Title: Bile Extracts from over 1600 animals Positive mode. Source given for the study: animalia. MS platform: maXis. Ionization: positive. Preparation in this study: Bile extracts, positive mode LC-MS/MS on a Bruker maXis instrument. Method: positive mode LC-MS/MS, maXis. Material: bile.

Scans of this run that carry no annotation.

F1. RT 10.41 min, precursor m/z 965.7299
965.728, 999
226.952, 304
420.880, 79
352.894, 69
488.865, 61
158.964, 56
362.921, 55
200.946, 54
430.914, 43
354.900, 42
216.915, 39
354.871, 30
352.854, 26
176.064, 26
692.833, 25
363.930, 25
422.890, 23
498.902, 21
556.864, 21
566.889, 21
421.884, 20
243.939, 19

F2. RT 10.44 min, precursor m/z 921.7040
921.703, 999
226.952, 150
158.968, 52
362.929, 47
430.922, 32
379.915, 30
336.927, 22
447.904, 18
294.914, 17
243.937, 16
270.977, 15
378.907, 15
226.893, 15
446.898, 15
227.949, 14
311.017, 14
472.914, 14
200.950, 13
276.954, 11
380.954, 11
218.913, 11
530.859, 11

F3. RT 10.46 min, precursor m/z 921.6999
921.705, 999
226.951, 210
158.964, 63
362.927, 59
243.941, 50
378.915, 40
430.914, 38
310.933, 33
226.914, 32
294.942, 30
446.904, 27
134.999, 24
379.915, 24
200.948, 21
270.978, 21
404.916, 21
430.871, 20
447.901, 20
498.893, 19
463.179, 18
216.924, 17
336.917, 16

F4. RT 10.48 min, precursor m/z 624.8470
622.030, 999
226.951, 515
216.923, 270
158.962, 211
621.957, 197
623.031, 194
200.952, 160
539.993, 153
218.925, 111
455.982, 105
477.993, 89
558.022, 87
475.994, 71
311.293, 53
270.970, 51
393.980, 50
340.364, 49
413.976, 40
336.932, 40
158.940, 38
331.949, 35
351.963, 35

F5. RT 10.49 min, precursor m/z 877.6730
877.671, 999
226.948, 276
200.950, 168
336.926, 117
270.979, 40
472.904, 32
472.873, 28
226.916, 27
404.910, 27
135.006, 26
362.919, 25
430.867, 25
540.910, 24
269.987, 22
516.915, 20
430.914, 19
216.923, 18
514.896, 18
175.035, 18
446.920, 18
158.966, 18
556.859, 17

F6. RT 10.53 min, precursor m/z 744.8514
200.950, 999
226.952, 392
270.975, 261
336.924, 260
135.003, 193
158.961, 72
336.884, 72
216.928, 65
404.915, 65
404.893, 59
338.947, 47
203.033, 47
268.938, 46
202.952, 45
176.073, 45
242.939, 44
447.892, 42
472.888, 40
337.926, 39
243.942, 38
227.958, 35
231.086, 35

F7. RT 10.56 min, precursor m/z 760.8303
226.949, 999
216.924, 426
158.965, 236
218.913, 185
352.896, 178
200.948, 160
270.979, 89
362.924, 88
294.933, 75
647.440, 68
336.927, 55
285.907, 51
430.915, 49
420.882, 44
354.891, 43
227.957, 42
422.874, 41
134.997, 41
162.051, 39
285.030, 31
284.913, 30
198.963, 29

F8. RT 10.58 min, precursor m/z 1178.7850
226.954, 999
430.914, 598
362.919, 411
498.904, 374
702.855, 282
158.966, 251
634.875, 195
294.940, 190
566.890, 186
770.836, 183
566.862, 171
634.814, 123
200.955, 93
906.837, 92
447.892, 90
488.874, 88
838.845, 86
567.886, 78
227.959, 72
362.874, 71
226.899, 69
744.834, 61

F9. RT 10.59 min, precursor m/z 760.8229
226.950, 999
216.922, 584
218.921, 306
200.945, 214
352.894, 175
158.967, 165
420.886, 145
227.950, 103
354.894, 94
362.926, 91
135.001, 86
336.941, 86
294.944, 82
430.917, 81
647.448, 78
270.975, 76
284.911, 63
162.046, 62
422.900, 55
271.962, 47
217.922, 45
540.904, 45

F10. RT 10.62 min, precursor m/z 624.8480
622.031, 999
226.952, 363
216.923, 280
623.030, 257
158.964, 190
540.009, 188
200.954, 112
477.993, 78
218.919, 69
393.956, 64
135.004, 62
456.000, 56
558.015, 45
413.975, 42
622.957, 39
476.002, 38
457.963, 37
542.006, 35
270.974, 34
351.954, 34
331.936, 32
332.958, 32

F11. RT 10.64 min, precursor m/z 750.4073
709.383, 999
711.381, 581
710.389, 405
226.950, 203
712.385, 119
200.950, 89
270.974, 80
709.232, 69
750.403, 64
135.000, 61
710.233, 59
158.961, 55
216.920, 53
709.183, 34
362.930, 31
709.495, 30
710.137, 28
243.946, 28
218.927, 27
711.168, 27
362.884, 25
420.868, 25

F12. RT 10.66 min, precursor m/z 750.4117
709.379, 999
711.382, 640
710.390, 415
226.950, 293
712.383, 203
270.977, 116
158.963, 86
216.917, 83
709.261, 70
693.345, 70
135.002, 66
430.911, 54
200.950, 53
709.205, 52
710.261, 47
713.385, 45
693.301, 45
243.947, 40
712.302, 32
206.898, 30
272.033, 30
260.946, 27

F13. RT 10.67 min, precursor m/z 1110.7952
226.948, 999
430.912, 945
362.927, 701
498.907, 480
566.891, 382
294.940, 290
702.863, 225
158.961, 177
634.883, 160
634.851, 136
770.835, 125
430.823, 123
567.895, 118
226.900, 86
362.872, 85
838.852, 85
363.920, 85
336.934, 78
200.963, 77
270.988, 70
431.905, 70
498.828, 61

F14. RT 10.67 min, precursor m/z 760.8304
226.952, 999
216.923, 410
158.963, 326
200.954, 242
352.900, 125
158.935, 80
218.919, 79
362.931, 75
294.940, 73
336.928, 69
430.914, 69
647.426, 66
420.885, 63
488.862, 61
218.904, 54
227.950, 51
270.973, 50
226.876, 48
420.852, 40
354.879, 35
422.945, 34
216.870, 33

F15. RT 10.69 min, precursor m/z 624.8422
622.028, 999
226.947, 619
216.923, 384
623.033, 261
540.007, 255
158.962, 173
200.954, 114
477.974, 88
475.989, 67
541.006, 66
413.975, 63
218.923, 60
331.960, 55
393.973, 54
558.021, 54
306.938, 48
539.959, 47
135.002, 46
200.912, 45
336.922, 43
622.954, 41
104.986, 41

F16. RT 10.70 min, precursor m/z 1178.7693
430.915, 999
226.951, 911
362.924, 428
498.905, 325
634.869, 249
566.889, 228
702.865, 225
158.965, 169
294.927, 151
770.827, 111
566.842, 98
838.847, 86
270.978, 84
906.770, 72
336.915, 72
431.919, 67
362.877, 66
540.894, 64
938.302, 61
343.228, 57
499.914, 55
430.803, 54

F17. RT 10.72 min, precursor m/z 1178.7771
226.948, 999
362.924, 641
430.915, 540
498.899, 392
634.878, 269
566.878, 239
158.967, 224
770.858, 184
294.937, 166
702.860, 150
363.923, 81
404.925, 75
906.827, 73
499.878, 68
838.876, 64
771.866, 61
134.999, 57
431.907, 56
270.981, 55
566.823, 52
338.953, 51
498.830, 48

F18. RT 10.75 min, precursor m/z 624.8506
622.027, 999
226.951, 282
216.922, 261
623.039, 225
540.009, 210
158.965, 138
200.946, 99
218.921, 78
415.981, 62
477.982, 59
476.003, 56
340.356, 56
415.920, 56
540.989, 55
558.019, 55
393.978, 51
395.974, 49
557.993, 47
291.926, 39
134.017, 38
311.296, 38
354.943, 38

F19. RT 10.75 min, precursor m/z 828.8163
226.951, 999
216.921, 288
352.900, 238
158.967, 231
420.878, 157
200.956, 132
362.927, 81
218.919, 78
294.922, 77
135.001, 64
336.924, 64
227.957, 60
285.010, 60
498.898, 58
243.945, 54
270.969, 53
430.892, 52
683.838, 51
312.040, 50
226.889, 49
354.890, 45
423.149, 43

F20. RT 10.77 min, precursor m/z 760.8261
226.952, 999
216.922, 275
158.964, 258
200.951, 195
352.900, 132
218.918, 124
270.967, 80
134.998, 66
404.904, 59
227.957, 58
243.943, 55
535.324, 46
354.873, 45
107.965, 43
353.918, 43
294.941, 41
284.910, 41
362.885, 34
265.957, 34
362.920, 34
691.492, 33
437.184, 32

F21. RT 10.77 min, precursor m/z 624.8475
622.029, 999
226.951, 483
216.921, 236
623.039, 174
158.962, 134
200.954, 123
558.016, 113
540.006, 107
393.970, 91
270.984, 89
336.929, 69
621.889, 67
218.923, 64
134.996, 59
289.945, 45
477.978, 44
204.974, 42
391.973, 37
227.948, 35
284.893, 35
245.931, 34
287.947, 34

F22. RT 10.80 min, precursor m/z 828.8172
226.951, 999
216.922, 300
352.900, 206
158.962, 199
420.886, 177
270.977, 155
362.930, 139
430.900, 118
218.926, 106
200.957, 100
336.922, 75
218.900, 72
294.945, 70
184.076, 68
540.887, 59
354.885, 51
394.888, 48
219.918, 47
404.879, 47
176.066, 45
422.888, 45
490.934, 44

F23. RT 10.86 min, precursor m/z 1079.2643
226.951, 999
1077.273, 427
1079.275, 380
430.914, 363
362.924, 293
158.965, 205
270.965, 163
336.924, 142
498.891, 123
566.896, 99
294.941, 99
472.911, 82
1077.099, 80
437.142, 76
634.884, 69
404.919, 68
770.839, 67
159.971, 67
327.222, 65
608.880, 65
540.892, 63
176.062, 61

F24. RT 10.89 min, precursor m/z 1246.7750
226.952, 999
430.917, 492
566.871, 318
498.904, 245
634.878, 217
770.864, 190
362.924, 154
702.881, 145
158.966, 123
838.841, 114
227.953, 105
906.827, 98
200.952, 84
270.977, 82
134.998, 80
974.831, 69
637.958, 67
218.916, 67
566.659, 64
294.947, 64
608.878, 62
354.901, 60

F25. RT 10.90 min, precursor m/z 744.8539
200.951, 999
270.976, 442
226.950, 373
336.926, 224
135.001, 161
158.964, 145
216.913, 57
404.910, 55
134.024, 54
294.936, 52
226.895, 49
268.943, 49
394.899, 47
362.925, 46
201.953, 43
380.945, 39
405.905, 38
227.953, 37
177.069, 36
337.952, 35
338.958, 35
336.981, 34

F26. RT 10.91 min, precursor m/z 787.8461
226.952, 999
158.964, 327
243.943, 158
200.955, 154
336.930, 132
270.977, 119
226.909, 116
312.042, 93
430.908, 88
107.967, 87
244.979, 84
362.937, 80
174.950, 72
242.939, 70
362.912, 69
379.924, 64
447.890, 60
311.914, 54
380.960, 53
498.889, 52
446.912, 50
294.891, 49

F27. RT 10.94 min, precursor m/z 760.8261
226.952, 999
216.922, 468
200.951, 311
135.001, 139
362.939, 136
227.956, 128
294.938, 123
430.912, 118
158.950, 116
352.895, 114
158.967, 113
218.915, 104
336.911, 84
269.980, 81
294.895, 65
484.962, 65
404.902, 59
488.868, 58
392.858, 57
354.896, 57
420.884, 57
287.973, 54

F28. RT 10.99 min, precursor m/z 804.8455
226.951, 999
362.926, 195
294.939, 150
430.910, 118
158.964, 117
498.898, 83
226.913, 68
200.952, 59
566.889, 52
634.882, 41
184.072, 40
394.873, 38
352.898, 38
216.926, 36
200.931, 35
528.859, 34
431.911, 32
352.865, 31
270.977, 30
298.027, 29
325.213, 29
404.902, 27

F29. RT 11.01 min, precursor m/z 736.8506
226.949, 999
362.926, 258
158.966, 205
430.914, 145
294.938, 115
270.980, 73
200.950, 56
396.923, 44
227.944, 42
702.884, 41
362.843, 36
216.909, 32
566.877, 30
260.952, 30
328.929, 30
691.491, 30
498.886, 29
379.912, 28
394.851, 28
336.936, 28
363.930, 27
430.813, 24

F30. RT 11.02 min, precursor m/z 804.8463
226.950, 999
430.908, 231
158.961, 162
362.920, 132
294.942, 113
498.904, 99
566.871, 65
702.849, 61
200.955, 56
336.917, 45
363.931, 45
362.850, 44
431.935, 44
270.986, 43
465.157, 43
566.831, 42
530.905, 42
437.196, 40
472.894, 38
464.876, 37
297.987, 36
270.964, 35

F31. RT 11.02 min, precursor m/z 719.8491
226.949, 999
158.965, 363
243.942, 225
200.946, 203
176.063, 195
244.972, 146
134.999, 141
336.926, 130
362.927, 107
216.919, 97
362.899, 93
312.046, 87
107.967, 86
270.988, 78
310.927, 75
242.936, 74
312.000, 69
380.947, 67
381.293, 67
120.986, 63
294.930, 61
448.837, 60

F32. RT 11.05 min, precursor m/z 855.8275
226.950, 999
243.940, 395
200.952, 194
158.963, 164
430.914, 159
362.927, 147
270.979, 114
404.910, 95
447.902, 75
379.914, 66
472.889, 66
312.037, 64
216.919, 62
448.938, 56
227.945, 54
176.045, 53
311.920, 51
514.892, 50
465.193, 49
566.875, 49
226.826, 47
294.941, 46

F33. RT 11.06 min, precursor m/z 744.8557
200.952, 999
226.953, 673
270.975, 542
336.930, 284
135.003, 252
158.963, 159
404.909, 78
472.902, 76
474.951, 68
269.988, 65
176.054, 60
268.956, 60
312.978, 56
134.022, 55
362.926, 55
265.963, 53
340.960, 53
294.911, 52
469.939, 50
200.900, 46
406.331, 45
406.962, 43

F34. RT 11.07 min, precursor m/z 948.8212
226.953, 999
336.930, 404
270.979, 403
404.911, 278
200.949, 274
430.915, 269
406.946, 212
472.903, 185
540.893, 182
474.937, 125
362.927, 119
270.000, 109
498.898, 92
135.000, 87
298.023, 78
422.880, 71
608.858, 71
702.897, 70
566.878, 69
158.961, 68
573.163, 63
176.053, 61

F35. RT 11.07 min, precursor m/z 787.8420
226.952, 999
243.946, 190
158.961, 187
200.950, 167
336.927, 128
379.901, 102
294.927, 90
270.968, 78
362.924, 74
107.971, 73
244.980, 65
135.000, 64
227.955, 59
242.942, 58
312.036, 57
404.903, 55
545.460, 55
430.906, 53
279.954, 52
228.958, 50
498.896, 50
176.067, 47

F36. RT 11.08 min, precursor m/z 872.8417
226.952, 999
430.910, 408
362.928, 299
158.963, 151
294.941, 135
200.947, 107
270.978, 89
498.909, 87
634.875, 84
838.809, 74
566.891, 61
362.874, 60
464.903, 49
432.906, 48
430.850, 47
351.033, 45
694.858, 45
406.955, 44
465.196, 42
676.872, 41
870.622, 41
269.995, 41

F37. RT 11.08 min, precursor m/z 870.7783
226.953, 999
362.927, 205
158.960, 159
430.914, 117
294.938, 114
498.903, 77
270.986, 62
200.958, 49
634.871, 45
256.965, 43
499.918, 40
362.864, 40
226.898, 36
608.856, 33
472.910, 33
380.956, 31
420.854, 31
567.915, 30
397.117, 28
595.831, 28
542.948, 28
252.046, 26

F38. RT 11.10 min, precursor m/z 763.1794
763.176, 999
226.951, 442
158.964, 105
200.950, 95
352.901, 82
218.923, 68
216.914, 66
299.067, 64
270.981, 49
361.024, 44
362.930, 37
134.999, 37
298.025, 36
355.078, 35
167.050, 31
336.923, 29
225.049, 28
243.945, 28
301.055, 28
300.064, 28
241.082, 27
285.009, 27

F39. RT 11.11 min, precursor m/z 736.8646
226.950, 999
362.924, 160
430.910, 149
294.931, 103
158.967, 79
634.881, 60
312.042, 56
270.987, 54
294.885, 37
431.917, 36
243.942, 32
227.943, 31
216.926, 31
362.859, 31
498.899, 30
189.044, 28
362.818, 24
421.904, 23

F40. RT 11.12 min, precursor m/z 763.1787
763.178, 999
226.951, 540
216.925, 304
200.951, 114
158.962, 109
270.973, 99
299.064, 87
135.006, 86
362.920, 85
352.901, 67
301.056, 55
300.064, 54
359.030, 53
302.059, 52
218.923, 51
373.079, 49
299.018, 48
360.028, 44
294.940, 44
354.897, 42
416.043, 39
420.882, 38

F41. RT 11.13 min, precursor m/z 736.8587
226.951, 999
362.922, 252
430.906, 160
227.954, 90
294.944, 88
158.959, 80
134.999, 78
270.977, 77
200.946, 74
498.904, 54
431.918, 52
447.920, 47
430.856, 44
465.019, 36
271.985, 36
327.213, 34
243.940, 33
326.899, 30
336.276, 30
244.983, 28
363.937, 28
463.225, 28

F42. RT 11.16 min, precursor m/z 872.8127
226.948, 999
430.912, 443
362.919, 352
158.962, 196
294.931, 149
702.866, 123
226.904, 118
498.885, 108
472.886, 78
566.882, 74
270.973, 68
530.975, 65
634.882, 62
431.896, 55
488.891, 54
134.998, 53
379.919, 53
239.009, 47
362.802, 43
175.930, 42
498.835, 41
460.918, 40

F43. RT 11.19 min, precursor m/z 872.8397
226.951, 999
362.927, 193
158.964, 153
430.918, 153
294.935, 116
200.949, 110
270.979, 64
362.859, 56
566.883, 46
336.918, 40
107.963, 37
463.217, 36
243.948, 35
337.933, 33
448.949, 32
466.904, 31
498.907, 28
295.947, 27
255.973, 27
498.870, 27
445.848, 26
233.068, 26

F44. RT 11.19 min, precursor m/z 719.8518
226.951, 999
158.966, 258
243.942, 213
135.008, 104
294.937, 100
362.925, 97
175.035, 89
430.907, 88
244.969, 85
336.921, 83
314.039, 82
216.918, 80
378.912, 79
314.962, 74
175.954, 74
498.911, 72
176.055, 71
107.964, 70
158.888, 63
270.946, 61
363.947, 61
472.899, 59

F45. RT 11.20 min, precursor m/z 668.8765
226.950, 999
158.963, 298
362.916, 132
430.920, 108
200.953, 100
135.000, 78
294.941, 64
270.974, 55
226.898, 53
363.932, 52
202.957, 50
328.896, 42
227.955, 39
265.963, 34
498.894, 33
336.848, 33
439.231, 32
666.568, 32
326.901, 32
218.922, 31
401.030, 30

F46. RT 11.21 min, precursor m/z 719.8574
226.949, 999
243.942, 241
158.966, 236
200.955, 156
244.985, 98
310.921, 93
336.929, 86
430.884, 86
312.026, 85
362.916, 83
175.958, 79
243.903, 79
311.934, 75
244.049, 71
337.930, 68
227.954, 67
361.318, 65
135.003, 62
107.942, 61
258.030, 60
148.953, 57
310.166, 56

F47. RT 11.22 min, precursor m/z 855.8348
226.953, 999
243.942, 138
312.041, 123
158.967, 120
294.943, 112
270.982, 96
362.935, 85
446.901, 80
216.925, 75
430.915, 72
379.919, 67
311.935, 63
135.006, 61
242.922, 56
447.913, 54
448.951, 52
310.998, 50
310.931, 47
200.944, 46
134.976, 40
498.884, 40
314.975, 40

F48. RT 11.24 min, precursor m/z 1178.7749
226.950, 999
430.913, 735
362.927, 596
498.905, 451
634.881, 312
566.883, 291
702.868, 267
294.936, 178
770.842, 177
158.963, 149
431.888, 103
270.978, 96
838.837, 92
634.805, 80
906.807, 65
362.890, 61
431.923, 59
700.996, 59
447.875, 58
702.760, 58
221.040, 54
227.947, 52

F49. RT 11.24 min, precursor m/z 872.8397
226.952, 999
362.924, 559
430.911, 423
498.899, 167
294.931, 127
158.957, 116
566.893, 111
634.866, 110
135.003, 72
270.970, 72
227.953, 67
228.958, 58
200.943, 53
431.911, 52
464.900, 51
474.945, 50
158.930, 48
336.931, 46
601.702, 44
336.904, 42
639.139, 42
608.819, 42

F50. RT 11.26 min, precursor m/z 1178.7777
430.917, 999
226.953, 833
498.899, 660
362.925, 645
566.893, 483
634.875, 366
702.855, 272
770.834, 206
294.931, 192
158.966, 156
838.842, 136
430.836, 116
770.884, 103
243.941, 78
567.899, 74
974.818, 73
771.861, 69
431.912, 68
1042.785, 56
270.965, 55
501.024, 54
406.959, 54

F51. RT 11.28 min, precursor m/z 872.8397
226.952, 999
430.914, 490
362.921, 476
158.965, 261
498.872, 136
566.900, 126
363.934, 119
294.938, 112
498.915, 111
270.954, 100
634.884, 99
227.960, 91
362.863, 89
135.002, 78
404.909, 66
599.962, 59
311.923, 57
435.113, 56
465.211, 53
570.861, 50
702.882, 49
702.838, 48

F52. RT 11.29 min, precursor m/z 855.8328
226.949, 999
158.963, 249
362.931, 162
243.944, 160
200.952, 128
379.894, 113
294.935, 106
430.915, 106
448.938, 96
244.976, 96
312.048, 94
447.879, 87
447.912, 87
336.906, 77
311.008, 71
311.930, 67
270.966, 66
378.917, 63
362.870, 53
243.918, 51
242.942, 49
540.854, 46

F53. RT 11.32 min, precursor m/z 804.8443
226.952, 999
362.926, 218
158.963, 217
270.978, 125
430.904, 100
294.937, 94
226.880, 64
498.904, 47
216.922, 40
294.895, 35
325.210, 35
369.194, 35
566.897, 35
515.879, 34
227.956, 34
777.113, 32
277.963, 31
362.829, 31
327.041, 31
168.076, 30
299.130, 29
353.877, 28

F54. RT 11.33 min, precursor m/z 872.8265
226.950, 999
362.921, 413
430.911, 343
294.938, 174
498.912, 140
158.963, 120
566.875, 93
702.829, 83
227.956, 79
362.855, 65
770.864, 54
315.005, 46
336.914, 46
200.951, 44
430.799, 42
463.180, 42
243.945, 39
431.929, 39
438.182, 37
462.859, 37
388.847, 36
311.000, 36

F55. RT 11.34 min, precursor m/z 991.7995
226.950, 999
430.905, 260
447.899, 239
158.959, 206
362.916, 203
226.915, 138
243.935, 116
446.905, 92
270.964, 91
352.891, 87
498.905, 86
336.927, 80
294.913, 78
566.870, 72
515.977, 71
312.035, 70
135.001, 67
515.885, 67
448.948, 65
582.981, 61
447.133, 60
310.983, 58

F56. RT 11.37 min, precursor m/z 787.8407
226.950, 999
158.964, 301
243.945, 190
362.923, 140
200.954, 128
135.002, 101
430.915, 86
447.888, 81
175.952, 80
380.911, 80
312.046, 76
516.918, 66
379.909, 58
244.970, 52
310.998, 51
381.087, 47
270.960, 47
327.175, 42
336.920, 42
380.951, 41
280.991, 40
461.000, 40

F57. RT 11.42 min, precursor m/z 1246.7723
226.953, 999
430.919, 805
566.886, 619
634.872, 510
498.905, 452
702.853, 342
362.928, 284
838.846, 264
770.852, 226
294.945, 132
906.800, 116
430.844, 99
158.962, 96
226.905, 88
431.907, 84
703.876, 83
566.829, 82
432.907, 78
974.760, 71
567.868, 67
784.952, 64
499.882, 62

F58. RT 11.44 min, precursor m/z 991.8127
226.953, 999
362.926, 444
158.964, 220
270.978, 206
430.921, 206
447.897, 136
243.940, 127
311.927, 118
265.969, 106
134.995, 90
336.920, 87
379.906, 87
200.950, 84
702.843, 70
498.858, 68
227.950, 67
498.906, 67
770.823, 61
583.847, 60
652.915, 60
430.858, 56
200.875, 54

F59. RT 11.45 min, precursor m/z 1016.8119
226.951, 999
270.977, 455
474.947, 300
430.901, 295
336.930, 288
406.953, 254
362.926, 208
540.892, 161
200.953, 160
404.900, 157
474.882, 151
158.967, 129
610.910, 107
226.896, 96
437.194, 78
542.931, 78
337.953, 76
498.904, 75
135.005, 73
352.894, 72
472.921, 70
294.942, 68

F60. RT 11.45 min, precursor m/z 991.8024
226.952, 999
362.924, 431
158.965, 284
447.897, 239
430.907, 228
498.910, 224
380.941, 137
566.892, 131
294.940, 125
379.920, 102
311.924, 98
379.946, 95
312.037, 85
227.957, 84
515.899, 82
270.981, 80
135.008, 76
243.949, 76
296.994, 70
242.943, 70
515.997, 70
298.022, 66
